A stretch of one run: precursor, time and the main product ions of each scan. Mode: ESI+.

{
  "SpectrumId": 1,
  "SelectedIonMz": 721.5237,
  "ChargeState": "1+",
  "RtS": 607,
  "mz": [59.0597, 69.9560, 88.0461, 88.0723, 180.1369, 302.6764, 309.7520, 351.8311, 356.2957, 397.2756, 397.3593, 398.2536, 513.5613, 530.1086],
  "RelativeIntensity": [100, 5, 6, 5, 6, 4, 5, 9, 4, 50, 11, 4, 4, 5]
}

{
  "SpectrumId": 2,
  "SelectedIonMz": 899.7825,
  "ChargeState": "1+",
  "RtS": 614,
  "mz": [45.0454, 69.0455, 85.0643, 95.0824, 139.1520, 261.2242, 263.2338, 599.5068, 600.5070, 601.5206, 602.5219, 603.5382, 812.6778, 882.7662],
  "RelativeIntensity": [100, 14, 5, 9, 5, 5, 6, 34, 46, 41, 73, 7, 6, 22]
}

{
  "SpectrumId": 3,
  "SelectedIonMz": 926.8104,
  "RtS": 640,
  "mz": [45.0446, 69.0440, 70.0442, 109.1025, 263.2353, 599.5041, 601.5174, 603.5326, 627.5331, 629.5488, 630.5531, 909.7922, 909.8931, 926.8176],
  "RelativeIntensity": [9, 100, 4, 6, 5, 50, 20, 4, 19, 98, 7, 29, 5, 17]
}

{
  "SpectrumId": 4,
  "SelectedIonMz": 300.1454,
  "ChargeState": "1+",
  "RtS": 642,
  "mz": [45.0381, 71.9986, 75.9596, 93.0572, 100.1102, 106.0638, 106.1155, 133.0862, 175.0639, 177.1036, 180.0171, 262.9333, 282.1325, 300.1498],
  "RelativeIntensity": [12, 5, 4, 10, 9, 100, 4, 10, 12, 4, 4, 5, 16, 92]
}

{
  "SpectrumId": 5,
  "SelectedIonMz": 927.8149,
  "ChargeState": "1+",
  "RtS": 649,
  "mz": [45.0459, 69.0701, 577.5153, 597.4979, 598.4847, 600.5040, 603.5376, 604.5339, 627.5377, 628.5464, 629.5552, 654.5349, 910.7797, 927.8109],
  "RelativeIntensity": [52, 72, 42, 55, 58, 100, 84, 61, 72, 87, 82, 63, 94, 95]
}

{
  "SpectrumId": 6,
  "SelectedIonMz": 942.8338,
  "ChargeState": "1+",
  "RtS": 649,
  "mz": [42.0367, 45.0462, 59.0604, 60.0611, 60.0812, 69.0432, 69.0658, 136.0567, 173.9214, 199.8057, 243.1234, 318.8904, 714.4618, 923.8430],
  "RelativeIntensity": [3, 15, 100, 12, 13, 15, 4, 5, 11, 3, 3, 3, 4, 7]
}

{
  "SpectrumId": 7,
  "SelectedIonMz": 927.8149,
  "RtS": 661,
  "mz": [69.0447, 69.1030, 271.1938, 275.2706, 337.2698, 527.0145, 601.5208, 603.5225, 626.5026, 628.5250, 629.5487, 631.5655, 911.8041],
  "RelativeIntensity": [100, 3, 2, 3, 2, 3, 29, 7, 2, 2, 30, 14, 4]
}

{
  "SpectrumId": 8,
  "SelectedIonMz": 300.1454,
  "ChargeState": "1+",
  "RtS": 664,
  "mz": [45.0372, 60.0816, 69.0649, 93.0542, 93.0854, 106.0281, 106.0661, 107.0700, 133.0664, 168.0460, 228.1123, 270.1450, 282.1366, 300.1436],
  "RelativeIntensity": [5, 10, 8, 29, 4, 11, 75, 12, 9, 5, 5, 4, 15, 100]
}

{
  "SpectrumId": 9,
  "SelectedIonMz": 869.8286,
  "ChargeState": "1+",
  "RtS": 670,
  "mz": [581.5445, 582.5481, 582.7512, 583.5515, 584.5621, 585.5568, 587.6256],
  "RelativeIntensity": [3, 100, 3, 7, 29, 4, 3]
}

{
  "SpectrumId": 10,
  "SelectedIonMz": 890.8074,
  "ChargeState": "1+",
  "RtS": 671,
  "mz": [123.1139, 144.1723, 144.9308, 547.5120, 577.5165, 589.5041, 591.5334, 593.5689, 601.7319, 603.5329, 605.5591, 617.5475, 618.5563, 619.5750],
  "RelativeIntensity": [6, 6, 9, 6, 33, 7, 100, 9, 7, 34, 10, 29, 11, 6]
}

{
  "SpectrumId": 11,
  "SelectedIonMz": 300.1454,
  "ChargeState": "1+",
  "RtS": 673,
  "mz": [93.0589, 93.0982, 106.0670, 114.9958, 134.9896, 137.0052, 180.0473, 184.0375, 208.0669, 223.8148, 236.0895, 282.1304, 284.2990, 300.1463],
  "RelativeIntensity": [23, 4, 81, 3, 5, 8, 5, 4, 4, 3, 5, 11, 4, 100]
}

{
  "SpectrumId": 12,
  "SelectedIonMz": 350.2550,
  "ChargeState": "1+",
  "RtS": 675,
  "mz": [87.0578, 115.0555, 115.0933, 117.0727, 143.0947, 143.1593, 148.1850, 171.1166, 190.8083, 191.1059, 193.9304, 231.7898, 248.9740, 342.0993],
  "RelativeIntensity": [35, 33, 100, 54, 19, 4, 7, 21, 4, 4, 4, 8, 5, 5]
}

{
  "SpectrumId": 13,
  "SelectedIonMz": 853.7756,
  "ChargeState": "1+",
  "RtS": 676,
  "mz": [95.0946, 109.1001, 240.2311, 420.8326, 551.5000, 552.5092, 552.6008, 553.1678, 561.8616, 579.5252, 580.5357, 587.4017, 608.5696, 729.5010],
  "RelativeIntensity": [8, 10, 23, 9, 81, 48, 9, 7, 12, 100, 99, 8, 14, 9]
}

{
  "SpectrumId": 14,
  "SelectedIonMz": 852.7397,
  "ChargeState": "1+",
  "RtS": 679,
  "mz": [85.0995, 187.0362, 239.2174, 468.4430, 551.5067, 555.9903, 557.4960, 565.5187, 571.3768, 578.5099, 579.5331, 579.6282, 607.5356, 829.2294],
  "RelativeIntensity": [10, 8, 6, 5, 47, 6, 5, 15, 6, 10, 100, 11, 8, 8]
}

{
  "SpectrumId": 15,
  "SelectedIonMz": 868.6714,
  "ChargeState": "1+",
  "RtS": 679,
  "mz": [199.0876, 262.2253, 264.8301, 287.2198, 314.2592, 345.8123, 547.9116, 591.5195, 628.8401, 684.7439, 820.5764, 840.0726, 866.0922, 868.6755],
  "RelativeIntensity": [6, 8, 5, 6, 5, 5, 4, 12, 5, 4, 5, 6, 4, 100]
}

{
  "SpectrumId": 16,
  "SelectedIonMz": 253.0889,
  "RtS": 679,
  "mz": [42.0329, 59.0622, 81.0292, 88.9357, 108.9261, 116.9691, 117.0624, 137.0967, 142.0135, 168.0180, 173.1010, 226.9884, 251.0742],
  "RelativeIntensity": [20, 100, 7, 5, 10, 39, 4, 5, 4, 4, 4, 3, 4]
}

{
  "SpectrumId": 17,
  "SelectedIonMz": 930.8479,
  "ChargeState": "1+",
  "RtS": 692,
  "mz": [137.1274, 313.2862, 573.4773, 575.4807, 575.5255, 601.5168, 601.6158, 629.5685, 631.5698, 633.6167, 635.5845, 659.4338, 831.4596, 930.8542],
  "RelativeIntensity": [62, 25, 27, 21, 19, 95, 19, 19, 100, 22, 51, 19, 21, 69]
}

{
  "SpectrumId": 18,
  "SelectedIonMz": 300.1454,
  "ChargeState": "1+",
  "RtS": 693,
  "mz": [59.0592, 79.0410, 80.0501, 87.0579, 89.0582, 89.0802, 93.0555, 93.0760, 106.0672, 236.0784, 257.0887, 264.1185, 282.1232, 300.1476],
  "RelativeIntensity": [10, 3, 11, 5, 9, 4, 18, 7, 54, 5, 12, 9, 11, 100]
}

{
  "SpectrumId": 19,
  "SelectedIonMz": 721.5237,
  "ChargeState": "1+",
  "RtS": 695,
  "mz": [59.0604, 59.0824, 109.0989, 130.9370, 133.8849, 397.2730, 408.7513, 419.3012, 446.3929, 475.2170, 612.4270, 620.0536, 620.1141, 663.5439],
  "RelativeIntensity": [100, 15, 7, 2, 3, 25, 3, 5, 2, 3, 2, 6, 2, 3]
}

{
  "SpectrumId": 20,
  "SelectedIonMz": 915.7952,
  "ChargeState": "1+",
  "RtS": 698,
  "mz": [45.0476, 59.0613, 134.8374, 286.8974, 296.3643, 298.8352, 303.2245, 317.7215, 528.7872, 615.5270, 635.5552, 682.9595, 815.4189, 915.8003],
  "RelativeIntensity": [20, 34, 8, 10, 4, 6, 26, 6, 11, 5, 13, 4, 7, 100]
}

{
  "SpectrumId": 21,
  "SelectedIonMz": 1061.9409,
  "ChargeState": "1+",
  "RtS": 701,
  "mz": [56.0542, 134.9778, 260.8884, 281.6882, 321.9323, 331.9127, 371.1280, 500.7049, 541.6506, 567.1699, 620.3282, 746.0665, 882.7200, 1061.9288],
  "RelativeIntensity": [19, 6, 5, 7, 12, 7, 6, 6, 6, 7, 5, 5, 12, 100]
}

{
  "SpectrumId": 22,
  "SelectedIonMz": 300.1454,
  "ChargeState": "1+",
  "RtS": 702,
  "mz": [44.0500, 77.0397, 80.0470, 87.0628, 93.0587, 100.0713, 106.0640, 106.1077, 106.9624, 149.0417, 150.0388, 155.9366, 282.1243, 300.1443],
  "RelativeIntensity": [7, 8, 12, 8, 10, 6, 100, 7, 6, 12, 15, 7, 6, 89]
}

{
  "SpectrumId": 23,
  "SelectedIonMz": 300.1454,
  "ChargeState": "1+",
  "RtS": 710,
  "mz": [87.0594, 93.0658, 106.0654, 106.1253, 146.8312, 147.0274, 171.0865, 180.0228, 184.0390, 213.1411, 264.1091, 282.1261, 282.1534, 300.1457],
  "RelativeIntensity": [11, 6, 85, 4, 4, 10, 9, 5, 4, 5, 4, 11, 8, 100]
}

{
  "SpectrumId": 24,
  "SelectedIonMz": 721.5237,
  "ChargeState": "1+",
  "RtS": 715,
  "mz": [59.0602, 60.0832, 141.1575, 174.0107, 278.2828, 320.9598, 348.7250, 386.3524, 397.2764, 400.2832, 405.7036, 533.4257, 590.0189, 653.4546],
  "RelativeIntensity": [100, 8, 9, 4, 3, 6, 5, 4, 37, 3, 7, 3, 3, 3]
}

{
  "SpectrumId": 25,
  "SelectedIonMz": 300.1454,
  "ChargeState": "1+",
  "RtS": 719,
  "mz": [106.0661, 106.1261, 107.0796, 108.0857, 115.0568, 123.1177, 148.1324, 150.0488, 165.0299, 177.0669, 180.0263, 212.1308, 282.1316, 300.1440],
  "RelativeIntensity": [100, 3, 12, 4, 4, 3, 4, 3, 7, 8, 5, 5, 24, 93]
}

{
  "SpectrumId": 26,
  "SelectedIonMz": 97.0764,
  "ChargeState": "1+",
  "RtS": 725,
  "mz": [42.0327, 42.0573, 56.0491, 56.9648, 57.0595, 97.0791],
  "RelativeIntensity": [55, 16, 100, 8, 57, 51]
}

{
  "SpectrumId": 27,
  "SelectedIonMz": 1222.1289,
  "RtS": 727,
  "mz": [203.9521, 300.2527, 316.2560, 351.7680, 552.7215, 578.5806, 596.5714, 610.5508, 612.5810, 638.5859, 809.6367, 884.9900, 926.8082, 1161.8718],
  "RelativeIntensity": [35, 35, 32, 40, 26, 43, 63, 100, 33, 45, 33, 38, 26, 28]
}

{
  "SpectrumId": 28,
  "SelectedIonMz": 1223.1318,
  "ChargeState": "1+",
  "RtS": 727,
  "mz": [85.0075, 271.2824, 298.2550, 327.2693, 550.5533, 578.5805, 592.5632, 610.5555, 611.5484, 612.5790, 613.5696, 614.9056, 909.8171, 1197.2031],
  "RelativeIntensity": [23, 20, 40, 38, 26, 39, 28, 100, 25, 31, 28, 27, 19, 22]
}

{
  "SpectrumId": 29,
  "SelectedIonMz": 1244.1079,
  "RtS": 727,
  "mz": [152.1327, 415.3554, 561.3878, 566.4375, 648.4100, 667.5095, 730.8645, 811.6569, 828.6981, 829.6794, 865.9075, 952.7826, 1016.5770, 1058.7251],
  "RelativeIntensity": [11, 15, 15, 9, 9, 11, 8, 12, 100, 26, 11, 8, 10, 8]
}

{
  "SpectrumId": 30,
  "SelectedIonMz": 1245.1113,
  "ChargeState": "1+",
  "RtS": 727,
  "mz": [165.0967, 297.1184, 431.3471, 521.3666, 523.4588, 587.2933, 770.6825, 813.6868, 827.6737, 828.7070, 828.8415, 829.7009, 960.7415, 977.7527],
  "RelativeIntensity": [18, 21, 31, 16, 19, 14, 14, 16, 41, 71, 12, 100, 15, 20]
}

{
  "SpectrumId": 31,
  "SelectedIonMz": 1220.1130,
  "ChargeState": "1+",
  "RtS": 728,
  "mz": [167.8769, 332.2409, 340.3162, 576.5933, 610.5523, 616.5154, 626.5223, 644.5441, 699.1344, 731.3802, 856.5350, 1015.8797, 1129.9451, 1175.6398],
  "RelativeIntensity": [16, 21, 29, 24, 62, 17, 38, 100, 16, 16, 27, 24, 18, 16]
}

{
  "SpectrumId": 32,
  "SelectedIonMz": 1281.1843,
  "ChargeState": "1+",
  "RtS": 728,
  "mz": [59.0597, 107.0817, 128.9529, 147.1873, 238.2511, 283.2285, 594.5396, 595.6424, 640.5910, 645.5780, 841.7626, 856.1461, 887.1099, 909.8375],
  "RelativeIntensity": [100, 19, 10, 10, 9, 9, 11, 8, 8, 11, 10, 12, 15, 10]
}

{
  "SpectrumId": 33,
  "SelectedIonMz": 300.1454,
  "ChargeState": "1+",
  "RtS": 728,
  "mz": [55.0512, 58.0619, 87.0587, 89.0612, 93.0545, 95.9719, 106.0632, 135.0466, 165.0384, 186.0540, 239.2888, 254.0953, 282.1312, 300.1429],
  "RelativeIntensity": [8, 4, 4, 23, 11, 5, 86, 5, 7, 6, 5, 6, 14, 100]
}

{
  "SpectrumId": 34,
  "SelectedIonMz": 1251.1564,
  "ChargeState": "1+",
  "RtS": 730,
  "mz": [85.0605, 270.2746, 298.2574, 453.3007, 578.5895, 579.5932, 594.5714, 606.6287, 610.5577, 611.5599, 620.5765, 638.6048, 909.8083, 1193.0309],
  "RelativeIntensity": [49, 37, 35, 24, 74, 32, 35, 49, 76, 36, 45, 100, 29, 34]
}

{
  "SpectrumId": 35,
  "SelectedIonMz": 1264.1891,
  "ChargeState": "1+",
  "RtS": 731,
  "mz": [57.0716, 79.0565, 81.0777, 95.0861, 109.0931, 111.1151, 149.1345, 151.1446, 165.1674, 175.1515, 203.1728, 204.1842, 215.1779, 817.7325],
  "RelativeIntensity": [65, 33, 40, 100, 34, 39, 76, 47, 60, 43, 35, 38, 38, 56]
}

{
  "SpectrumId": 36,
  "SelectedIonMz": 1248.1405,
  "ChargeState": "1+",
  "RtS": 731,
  "mz": [59.0612, 147.0833, 176.1075, 266.2950, 282.2768, 298.2480, 312.3226, 314.1142, 638.5807, 673.5723, 816.0848, 887.4860, 953.8428, 1169.7046],
  "RelativeIntensity": [100, 26, 22, 24, 39, 25, 29, 23, 52, 26, 26, 23, 73, 24]
}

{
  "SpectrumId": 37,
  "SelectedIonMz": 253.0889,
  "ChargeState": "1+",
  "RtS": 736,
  "mz": [43.0374, 59.0599, 59.0889, 88.9347, 90.0616, 90.9165, 116.9657, 120.0824, 144.8380, 144.9305, 151.9351, 179.0981, 217.0552, 247.9517],
  "RelativeIntensity": [7, 100, 10, 3, 3, 5, 58, 3, 3, 3, 3, 3, 6, 3]
}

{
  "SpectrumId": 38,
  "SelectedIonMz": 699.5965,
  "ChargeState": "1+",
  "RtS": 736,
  "mz": [57.0714, 71.0884, 81.0702, 85.0994, 89.0018, 89.0188, 104.9998, 111.1154, 113.1275, 123.0100, 125.1256, 141.1645, 357.2832, 429.3022],
  "RelativeIntensity": [30, 15, 17, 87, 44, 24, 100, 33, 48, 30, 20, 15, 25, 37]
}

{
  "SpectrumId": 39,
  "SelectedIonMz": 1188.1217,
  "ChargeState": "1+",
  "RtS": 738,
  "mz": [109.0971, 123.1117, 135.1179, 137.1392, 149.1265, 163.1475, 190.1608, 298.2019, 367.3437, 475.4151, 612.5735, 882.5080, 1099.2100, 1111.9128],
  "RelativeIntensity": [100, 21, 42, 32, 32, 23, 22, 23, 36, 31, 51, 28, 22, 27]
}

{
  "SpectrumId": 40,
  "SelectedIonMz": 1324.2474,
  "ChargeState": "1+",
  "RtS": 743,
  "mz": [69.0704, 81.0712, 95.0819, 109.1045, 123.1189, 135.1139, 149.1299, 163.1440, 191.1723, 203.1786, 217.1977, 341.3251, 457.3955, 621.5662],
  "RelativeIntensity": [41, 40, 52, 30, 52, 44, 65, 54, 75, 100, 56, 50, 40, 33]
}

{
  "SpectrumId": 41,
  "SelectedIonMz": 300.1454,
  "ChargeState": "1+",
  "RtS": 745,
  "mz": [57.0710, 89.0606, 90.9664, 93.0587, 106.0657, 106.1361, 133.0829, 208.0564, 236.0878, 252.0910, 257.0824, 258.0984, 282.1288, 300.1469],
  "RelativeIntensity": [6, 7, 7, 7, 100, 4, 5, 12, 11, 6, 4, 5, 10, 67]
}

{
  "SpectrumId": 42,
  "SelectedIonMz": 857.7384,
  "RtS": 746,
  "mz": [55.0521, 109.0999, 165.0906, 165.1481, 175.0782, 179.1048, 179.1296, 195.1878, 441.3728, 442.3874, 443.3921, 509.3447, 591.4315, 857.7336],
  "RelativeIntensity": [8, 8, 100, 7, 12, 17, 9, 8, 94, 11, 18, 7, 38, 82]
}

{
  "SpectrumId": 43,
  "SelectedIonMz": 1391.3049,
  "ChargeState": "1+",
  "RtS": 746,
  "mz": [45.0478, 69.0713, 81.0676, 95.0839, 165.1720, 175.1469, 179.1737, 191.1783, 205.1928, 221.1936, 231.1998, 327.2999, 379.2189, 636.5723],
  "RelativeIntensity": [49, 38, 69, 100, 49, 37, 40, 36, 39, 50, 48, 38, 37, 37]
}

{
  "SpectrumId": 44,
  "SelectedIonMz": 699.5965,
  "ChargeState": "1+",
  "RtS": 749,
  "mz": [57.0712, 58.9961, 71.0875, 97.0991, 105.0004, 107.0165, 111.1145, 123.0120, 147.0447, 282.9998, 429.3011, 434.4260, 490.4549, 665.5821],
  "RelativeIntensity": [53, 26, 72, 52, 80, 80, 58, 46, 52, 23, 100, 25, 21, 31]
}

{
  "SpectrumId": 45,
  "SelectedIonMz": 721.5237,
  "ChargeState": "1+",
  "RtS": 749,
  "mz": [59.0606, 167.0197, 291.8783, 326.0463, 341.9590, 347.3169, 351.2264, 397.2776, 407.6576, 529.6995, 607.6729, 614.5698, 625.9631, 630.2130],
  "RelativeIntensity": [100, 2, 3, 2, 5, 5, 4, 13, 2, 2, 2, 6, 4, 6]
}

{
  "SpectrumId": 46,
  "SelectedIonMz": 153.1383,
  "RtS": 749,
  "mz": [54.0293, 54.0519, 69.0468, 73.0932, 81.0430, 81.0697, 83.0639, 92.9305, 95.0869, 96.0679, 97.0735, 110.0798, 138.1140, 153.1359],
  "RelativeIntensity": [11, 11, 17, 18, 49, 13, 38, 13, 18, 100, 12, 25, 22, 84]
}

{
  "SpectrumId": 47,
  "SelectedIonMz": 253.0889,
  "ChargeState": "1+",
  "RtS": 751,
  "mz": [42.0384, 43.0530, 59.0618, 59.0873, 88.9355, 96.0805, 97.0658, 108.9216, 116.9653, 123.0727, 132.9576, 193.1384, 195.0292, 225.0534],
  "RelativeIntensity": [8, 14, 100, 19, 29, 18, 8, 55, 91, 9, 8, 8, 23, 8]
}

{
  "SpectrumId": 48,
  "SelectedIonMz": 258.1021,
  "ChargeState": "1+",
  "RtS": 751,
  "mz": [45.0440, 59.0746, 80.0893, 85.0635, 93.0559, 93.0925, 106.0636, 106.1257, 112.9521, 118.9969, 125.0204, 133.0210, 135.0245, 194.0399],
  "RelativeIntensity": [26, 7, 10, 8, 48, 8, 100, 7, 12, 6, 12, 10, 10, 23]
}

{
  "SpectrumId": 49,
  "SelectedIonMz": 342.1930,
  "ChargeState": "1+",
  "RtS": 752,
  "mz": [80.9459, 90.9850, 95.0870, 106.0634, 106.0941, 107.0803, 137.0131, 238.1108, 259.0381, 270.1468, 284.1460, 300.1478, 300.1928, 342.1911],
  "RelativeIntensity": [6, 7, 6, 26, 6, 4, 10, 8, 6, 11, 7, 8, 5, 100]
}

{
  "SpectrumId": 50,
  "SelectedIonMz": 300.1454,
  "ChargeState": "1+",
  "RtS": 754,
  "mz": [45.0337, 59.0613, 89.0574, 93.0569, 106.0654, 106.1172, 149.0423, 150.0397, 208.0670, 240.0907, 252.0754, 258.0994, 282.1319, 300.1441],
  "RelativeIntensity": [9, 4, 4, 4, 62, 4, 15, 4, 3, 10, 10, 6, 5, 100]
}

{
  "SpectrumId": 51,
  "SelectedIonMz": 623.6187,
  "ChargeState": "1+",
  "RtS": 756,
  "mz": [59.0621, 80.9475, 80.9709, 185.1373, 229.1601, 244.1835, 309.3388, 327.3222, 401.2591, 401.8337, 463.3105, 469.2543, 507.4646, 579.4627],
  "RelativeIntensity": [100, 25, 6, 6, 4, 7, 10, 6, 5, 7, 4, 4, 10, 4]
}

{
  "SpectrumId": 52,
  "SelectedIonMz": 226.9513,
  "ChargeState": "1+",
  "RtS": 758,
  "mz": [43.0560, 88.1161, 90.0366, 90.0765, 90.9746, 94.0748, 95.0676, 106.0685, 106.0918, 108.0829, 118.8897, 150.0316, 170.0616, 186.0546],
  "RelativeIntensity": [39, 17, 87, 18, 100, 19, 32, 51, 17, 18, 16, 40, 26, 57]
}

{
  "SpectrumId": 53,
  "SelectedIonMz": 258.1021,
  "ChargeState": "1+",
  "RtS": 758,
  "mz": [55.0516, 77.0362, 88.0750, 93.0548, 106.0640, 106.1315, 107.0385, 150.0357, 151.0204, 186.0562, 187.0560, 240.0854, 242.0685, 258.0985],
  "RelativeIntensity": [3, 4, 4, 30, 100, 4, 3, 5, 4, 29, 4, 12, 4, 33]
}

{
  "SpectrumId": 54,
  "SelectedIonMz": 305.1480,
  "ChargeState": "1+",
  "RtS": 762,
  "mz": [116.9930, 143.0055, 145.0290, 157.0164, 171.0401, 181.0246, 183.0444, 183.1275, 185.0539, 187.9021, 228.0941, 255.1180, 257.1273, 259.1420],
  "RelativeIntensity": [31, 16, 23, 16, 40, 57, 100, 15, 22, 14, 55, 15, 40, 32]
}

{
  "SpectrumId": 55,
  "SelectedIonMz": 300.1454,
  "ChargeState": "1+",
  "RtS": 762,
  "mz": [78.0471, 80.0541, 89.0673, 93.0603, 106.0660, 108.0838, 147.0302, 168.0465, 182.0875, 208.0565, 282.1298, 283.9709, 288.8430, 300.1484],
  "RelativeIntensity": [3, 5, 3, 7, 100, 12, 31, 5, 3, 10, 7, 6, 3, 72]
}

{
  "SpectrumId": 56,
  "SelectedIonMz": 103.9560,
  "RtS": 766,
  "mz": [42.9630, 44.8419, 63.6304, 67.1130, 84.3398],
  "RelativeIntensity": [52, 84, 100, 52, 53]
}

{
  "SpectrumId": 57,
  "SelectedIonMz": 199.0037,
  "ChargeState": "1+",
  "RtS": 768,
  "mz": [46.0278, 62.9290, 62.9505, 70.0382, 83.0726, 106.0615, 109.1005, 113.9770, 130.9650, 131.0210, 131.0572, 182.2361, 184.7965, 190.0491],
  "RelativeIntensity": [3, 38, 4, 3, 3, 16, 13, 8, 100, 7, 4, 4, 4, 3]
}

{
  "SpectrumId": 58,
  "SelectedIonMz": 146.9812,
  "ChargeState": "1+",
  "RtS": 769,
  "mz": [64.9277, 64.9531, 64.9827, 67.0989, 77.0357, 121.9321, 137.8377],
  "RelativeIntensity": [100, 18, 7, 6, 5, 5, 5]
}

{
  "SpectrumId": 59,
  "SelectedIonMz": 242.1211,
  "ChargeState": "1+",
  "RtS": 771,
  "mz": [78.0274, 93.0632, 106.0627, 106.1126, 107.0207, 135.0436, 150.0359, 150.0940, 178.0605, 196.0814, 196.1140, 214.0800, 214.1798, 242.1184],
  "RelativeIntensity": [14, 5, 100, 9, 13, 6, 22, 6, 10, 17, 6, 8, 7, 45]
}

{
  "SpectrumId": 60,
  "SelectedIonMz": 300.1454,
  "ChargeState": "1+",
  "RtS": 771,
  "mz": [89.0687, 106.0644, 106.1190, 106.1432, 137.0131, 147.0295, 208.0499, 208.0945, 220.0892, 238.1190, 264.1262, 282.1373, 282.2961, 300.1440],
  "RelativeIntensity": [18, 46, 11, 6, 14, 13, 10, 5, 12, 26, 5, 48, 6, 100]
}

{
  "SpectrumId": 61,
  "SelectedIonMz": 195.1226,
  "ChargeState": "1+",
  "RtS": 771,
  "mz": [43.0573, 44.0183, 45.0342, 45.0704, 56.0502, 60.0032, 88.9397, 92.9289, 114.9431, 116.9671, 117.0068, 136.0540, 138.1386],
  "RelativeIntensity": [37, 24, 71, 9, 22, 8, 20, 10, 30, 100, 13, 33, 9]
}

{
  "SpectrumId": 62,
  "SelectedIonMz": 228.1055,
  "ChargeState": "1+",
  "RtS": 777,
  "mz": [106.0599, 106.1132, 107.0703, 138.8621, 150.0403, 156.1682, 168.0380, 181.1135, 183.0553, 187.1121, 187.7990, 192.2474, 210.0863, 210.1402],
  "RelativeIntensity": [100, 21, 17, 11, 38, 19, 22, 74, 15, 51, 12, 19, 56, 12]
}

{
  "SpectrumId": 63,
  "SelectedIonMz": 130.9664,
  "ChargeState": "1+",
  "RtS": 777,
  "mz": [40.1633, 46.2137, 49.3715, 52.8452, 54.5031, 69.8553, 75.5954, 85.1115, 94.2696, 101.0365, 106.5758, 107.3779, 110.3383, 122.1952],
  "RelativeIntensity": [12, 11, 11, 11, 8, 8, 9, 9, 27, 100, 9, 10, 11, 9]
}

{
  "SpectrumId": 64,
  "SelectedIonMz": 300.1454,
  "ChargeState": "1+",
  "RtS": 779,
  "mz": [84.0814, 93.0569, 106.0636, 180.0289, 181.0431, 190.0918, 208.0516, 234.0709, 234.1046, 242.3025, 251.8537, 252.0790, 282.1248, 300.1429],
  "RelativeIntensity": [4, 40, 44, 11, 8, 33, 11, 11, 4, 4, 10, 24, 15, 100]
}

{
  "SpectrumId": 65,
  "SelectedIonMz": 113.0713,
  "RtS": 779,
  "mz": [42.0358, 43.0574, 60.0239, 69.0426, 69.9565, 84.8733, 93.0353, 108.1163],
  "RelativeIntensity": [49, 6, 8, 100, 5, 5, 5, 6]
}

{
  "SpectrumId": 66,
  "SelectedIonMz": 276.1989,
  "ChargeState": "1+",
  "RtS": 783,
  "mz": [50.9004, 61.0133, 61.0438, 70.0617, 87.0617, 106.0966, 115.0556, 115.0940, 115.1505, 119.1242, 130.0319, 207.2059, 209.1948, 267.0942],
  "RelativeIntensity": [7, 7, 8, 9, 76, 7, 9, 100, 8, 8, 6, 6, 7, 6]
}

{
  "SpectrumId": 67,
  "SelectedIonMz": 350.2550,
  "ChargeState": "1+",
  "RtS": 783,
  "mz": [56.0479, 82.8804, 87.0634, 108.0516, 115.0571, 115.0937, 115.1367, 115.9802, 117.0745, 151.9641, 171.1427, 232.8401, 262.8493, 315.1495],
  "RelativeIntensity": [74, 9, 65, 9, 33, 100, 9, 17, 25, 9, 34, 13, 12, 11]
}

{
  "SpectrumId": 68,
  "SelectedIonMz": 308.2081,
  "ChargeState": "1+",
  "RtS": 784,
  "mz": [73.0493, 79.9463, 81.9544, 82.0179, 85.9186, 93.0076, 129.0722, 136.0781, 153.0393, 153.1509, 181.0912, 213.1126, 240.0292, 254.1501],
  "RelativeIntensity": [22, 5, 26, 6, 10, 8, 14, 19, 100, 8, 26, 16, 8, 7]
}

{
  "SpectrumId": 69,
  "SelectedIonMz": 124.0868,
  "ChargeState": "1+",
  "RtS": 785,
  "mz": [42.0327, 60.0171, 80.0509, 83.0588, 95.9441, 124.0847],
  "RelativeIntensity": [100, 7, 26, 38, 13, 91]
}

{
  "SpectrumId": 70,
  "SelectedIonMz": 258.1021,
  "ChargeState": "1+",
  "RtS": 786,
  "mz": [55.0516, 93.0552, 106.0635, 106.1034, 113.0610, 113.0791, 148.0480, 161.9004, 186.0542, 186.0870, 207.9010, 213.1387, 240.0849, 258.1010],
  "RelativeIntensity": [67, 38, 100, 10, 22, 15, 13, 10, 22, 11, 11, 44, 21, 66]
}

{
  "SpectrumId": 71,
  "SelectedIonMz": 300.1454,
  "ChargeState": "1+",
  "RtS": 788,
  "mz": [93.0566, 106.0647, 106.1317, 143.0750, 150.0724, 163.0202, 180.0177, 195.1652, 208.0687, 224.1076, 224.1355, 252.0834, 282.1302, 300.1425],
  "RelativeIntensity": [16, 100, 3, 7, 4, 4, 8, 3, 3, 11, 5, 10, 14, 73]
}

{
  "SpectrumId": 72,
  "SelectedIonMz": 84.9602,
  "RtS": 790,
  "mz": [40.9708, 41.0188, 46.0941, 54.7988, 70.8189, 71.6286],
  "RelativeIntensity": [100, 19, 11, 17, 13, 19]
}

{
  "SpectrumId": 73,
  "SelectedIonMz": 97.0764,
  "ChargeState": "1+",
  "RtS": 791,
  "mz": [42.0451, 43.0389, 52.9874, 56.0533, 81.0441, 97.0732],
  "RelativeIntensity": [7, 19, 7, 45, 19, 100]
}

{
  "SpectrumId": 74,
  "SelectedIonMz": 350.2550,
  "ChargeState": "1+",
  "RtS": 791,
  "mz": [59.0307, 77.9140, 87.0612, 92.9856, 107.0825, 115.0934, 117.0726, 126.1445, 143.0942, 162.0418, 171.1241, 204.8392, 293.0545, 296.3450],
  "RelativeIntensity": [6, 6, 100, 5, 12, 90, 18, 4, 9, 6, 26, 8, 17, 9]
}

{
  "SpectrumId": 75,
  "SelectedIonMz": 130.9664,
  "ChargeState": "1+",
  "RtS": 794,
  "mz": [45.9161, 51.0234, 51.0792, 54.0317, 56.9341, 60.0455, 60.0622, 62.9280, 105.9719],
  "RelativeIntensity": [9, 100, 9, 14, 8, 41, 15, 10, 8]
}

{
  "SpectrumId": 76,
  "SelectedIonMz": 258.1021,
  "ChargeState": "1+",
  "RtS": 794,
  "mz": [60.9375, 80.0540, 93.0578, 106.0640, 106.1137, 110.0565, 131.9053, 150.0312, 175.9742, 186.0563, 190.8880, 240.0855, 242.0645],
  "RelativeIntensity": [3, 18, 10, 100, 8, 7, 3, 21, 21, 8, 3, 14, 19]
}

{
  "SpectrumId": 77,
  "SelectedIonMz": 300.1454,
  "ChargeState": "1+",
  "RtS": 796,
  "mz": [87.0675, 93.0588, 106.0636, 147.0261, 235.8656, 236.0771, 240.1176, 249.0474, 249.9275, 256.0822, 263.7520, 282.1324, 288.0182, 300.1468],
  "RelativeIntensity": [3, 4, 100, 10, 3, 12, 9, 3, 3, 5, 7, 6, 5, 91]
}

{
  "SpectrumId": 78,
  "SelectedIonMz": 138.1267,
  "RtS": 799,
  "mz": [42.0371, 43.0561, 55.0162, 55.0434, 77.0398, 77.0654, 81.0714, 81.0898, 91.0532, 96.0749, 110.1399],
  "RelativeIntensity": [12, 25, 100, 15, 20, 24, 20, 14, 60, 13, 12]
}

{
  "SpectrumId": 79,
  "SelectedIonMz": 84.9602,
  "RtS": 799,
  "mz": [40.9704, 46.5833, 55.7016, 59.1972, 61.6753, 62.3631, 83.0889],
  "RelativeIntensity": [100, 13, 12, 10, 24, 14, 15]
}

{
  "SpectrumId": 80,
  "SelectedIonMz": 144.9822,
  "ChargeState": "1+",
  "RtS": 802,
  "mz": [42.0320, 42.0637, 62.9304, 62.9859, 63.0725, 87.8735, 103.9542, 104.0007, 104.0590, 111.1491],
  "RelativeIntensity": [19, 3, 100, 3, 2, 4, 20, 3, 3, 3]
}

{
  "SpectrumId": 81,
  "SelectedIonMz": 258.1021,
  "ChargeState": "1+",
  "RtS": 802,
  "mz": [92.0528, 93.0584, 93.0770, 95.0672, 106.0668, 106.1199, 135.0352, 139.1169, 168.9769, 186.0603, 200.8800, 222.0765, 222.1321, 258.1039],
  "RelativeIntensity": [15, 10, 6, 5, 100, 7, 9, 5, 26, 18, 6, 18, 5, 36]
}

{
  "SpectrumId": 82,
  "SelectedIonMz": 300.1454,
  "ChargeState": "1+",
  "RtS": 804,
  "mz": [93.0573, 99.9020, 106.0657, 106.1185, 106.1381, 121.9858, 152.0428, 168.0594, 178.0552, 254.1030, 300.1490],
  "RelativeIntensity": [10, 2, 100, 6, 4, 3, 16, 3, 3, 4, 48]
}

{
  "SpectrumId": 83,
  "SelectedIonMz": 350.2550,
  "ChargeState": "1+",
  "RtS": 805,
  "mz": [44.9205, 56.0564, 59.0311, 77.9063, 87.0598, 87.1037, 104.1414, 115.0610, 115.0958, 117.0708, 171.1183, 176.0917, 273.2563, 309.2484],
  "RelativeIntensity": [10, 19, 28, 11, 100, 9, 10, 43, 31, 15, 33, 12, 8, 15]
}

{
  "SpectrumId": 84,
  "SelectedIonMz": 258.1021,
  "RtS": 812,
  "mz": [55.0487, 55.0728, 73.0697, 93.0609, 106.0604, 106.0870, 117.9781, 159.9875, 186.0558, 186.0838, 186.1187, 222.0817, 230.8119, 240.0846],
  "RelativeIntensity": [16, 10, 22, 20, 100, 16, 9, 10, 82, 32, 13, 9, 8, 18]
}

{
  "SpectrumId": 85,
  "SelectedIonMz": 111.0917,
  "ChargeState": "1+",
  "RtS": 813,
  "mz": [42.0344, 43.0536, 61.0631, 68.8986, 78.0522, 81.0462, 96.0676, 96.0949, 111.0888],
  "RelativeIntensity": [52, 35, 11, 10, 10, 100, 95, 12, 78]
}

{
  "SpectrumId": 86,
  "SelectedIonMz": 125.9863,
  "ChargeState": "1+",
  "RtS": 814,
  "mz": [40.9703, 40.9915, 61.9507, 67.0273, 67.0459, 67.0707, 68.0351, 84.9583, 84.9772, 103.0583, 117.9782],
  "RelativeIntensity": [100, 26, 9, 71, 13, 10, 14, 29, 16, 11, 10]
}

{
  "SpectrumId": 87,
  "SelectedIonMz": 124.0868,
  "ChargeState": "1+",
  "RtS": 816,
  "mz": [42.0354, 42.0653, 83.0605, 91.1172, 96.0832, 96.1022, 99.1154, 101.8616, 107.0576, 124.0842],
  "RelativeIntensity": [75, 7, 56, 10, 31, 14, 7, 8, 10, 100]
}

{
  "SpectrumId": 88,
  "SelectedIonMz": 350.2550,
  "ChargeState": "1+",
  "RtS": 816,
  "mz": [56.0484, 58.0662, 73.8927, 87.0627, 87.1202, 91.9086, 93.0660, 107.0330, 115.0574, 115.0900, 117.0707, 117.1300, 171.7892, 173.0110],
  "RelativeIntensity": [37, 30, 22, 42, 10, 12, 26, 9, 13, 71, 100, 10, 15, 9]
}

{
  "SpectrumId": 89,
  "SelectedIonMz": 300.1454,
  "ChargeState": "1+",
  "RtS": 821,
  "mz": [45.0375, 45.0555, 87.0646, 87.1076, 89.0647, 90.9705, 93.0564, 106.0674, 147.0268, 215.0907, 236.0875, 236.1892, 238.0684, 282.1312],
  "RelativeIntensity": [68, 19, 30, 10, 16, 16, 83, 100, 13, 53, 27, 13, 41, 31]
}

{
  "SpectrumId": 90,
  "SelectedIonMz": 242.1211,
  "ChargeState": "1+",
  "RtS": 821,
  "mz": [80.0506, 80.0728, 93.0536, 106.0613, 106.1025, 132.0266, 134.0435, 168.0529, 178.0615, 195.9645, 198.1019, 198.1539, 214.0918, 242.1183],
  "RelativeIntensity": [29, 13, 10, 100, 7, 15, 22, 13, 5, 6, 13, 7, 17, 53]
}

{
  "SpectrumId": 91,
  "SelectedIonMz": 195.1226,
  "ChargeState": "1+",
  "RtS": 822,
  "mz": [45.0348, 45.0522, 94.8670, 116.9642, 136.0446, 136.1143, 136.1479, 138.1660, 167.7987, 167.9339, 189.2421],
  "RelativeIntensity": [95, 18, 9, 100, 55, 13, 10, 10, 10, 32, 9]
}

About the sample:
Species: Mus musculus
Study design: Stool and cecal contents from mice were compared across groups: germ free controls, mice humanized with microbiota from an alcoholic cirrhosis donor, and those also treated with Lactobacillus rhamnosus GG. The study asks how alcohol-associated microbiota and LGG affect gut metabolism.
Method: Q-TOF positive mode, MS/MS, CSH column
Study: Metabolomics Workbench ST000321 - GNPS - Effects of LGG on current drinkers gut metabolism
